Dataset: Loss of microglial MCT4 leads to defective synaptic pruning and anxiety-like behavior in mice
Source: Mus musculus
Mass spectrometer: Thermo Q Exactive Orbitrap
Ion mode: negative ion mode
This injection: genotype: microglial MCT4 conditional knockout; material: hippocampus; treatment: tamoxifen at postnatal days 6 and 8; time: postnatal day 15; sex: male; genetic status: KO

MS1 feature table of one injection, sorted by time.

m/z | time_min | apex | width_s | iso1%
194.937 | 0.72 | 2.0e4 | 2 | -
241.059 | 0.72 | 1.9e4 | 5 | -
193.962 | 0.72 | 1.8e4 | 5 | -
201.024 | 0.72 | 1.7e4 | 6 | -
255.987 | 0.72 | 1.6e4 | 3 | -
164.894 | 0.72 | 1.5e4 | 5 | -
187.009 | 0.72 | 1.4e4 | 4 | -
150.937 | 0.72 | 1.3e4 | 2 | -
192.964 | 0.72 | 1.3e4 | 2 | -
210.958 | 0.72 | 1.3e4 | 2 | -
185.154 | 0.72 | 1.1e4 | 6 | -
138.979 | 0.72 | 1.1e4 | 3 | -
158.938 | 0.72 | 1.1e4 | 2 | -
182.058 | 0.72 | 9.8e3 | 2 | -
118.931 | 0.72 | 8.3e3 | 2 | -
118.965 | 0.73 | 6.1e4 | 2 | -
157.011 | 0.73 | 3.9e4 | 5 | -
167.043 | 0.73 | 3.9e4 | 3 | -
194.905 | 0.73 | 3.7e4 | 2 | -
369.021 | 0.73 | 2.3e4 | 3 | -
156.942 | 0.73 | 2.1e4 | 2 | -
255.012 | 0.73 | 1.9e4 | 4 | -
161.992 | 0.73 | 1.6e4 | 2 | -
202.048 | 0.73 | 1.5e4 | 3 | -
220.959 | 0.73 | 1.4e4 | 5 | -
259.970 | 0.73 | 1.3e4 | 2 | -
256.991 | 0.73 | 1.3e4 | 2 | -
151.000 | 0.73 | 1.2e4 | 3 | -
202.002 | 0.73 | 1.1e4 | 2 | -
154.946 | 0.73 | 1.1e4 | 2 | -
168.027 | 0.74 | 6.4e4 | 2 | -
134.972 | 0.74 | 5.3e4 | 2 | -
176.043 | 0.74 | 3.6e4 | 3 | -
163.999 | 0.74 | 3.3e4 | 5 | -
118.950 | 0.74 | 3.0e4 | 3 | -
136.961 | 0.74 | 2.4e4 | 2 | -
216.928 | 0.74 | 2.0e4 | 3 | -
192.036 | 0.74 | 2.0e4 | 1 | -
154.011 | 0.74 | 1.5e4 | 2 | -
148.988 | 0.74 | 1.4e4 | 2 | -
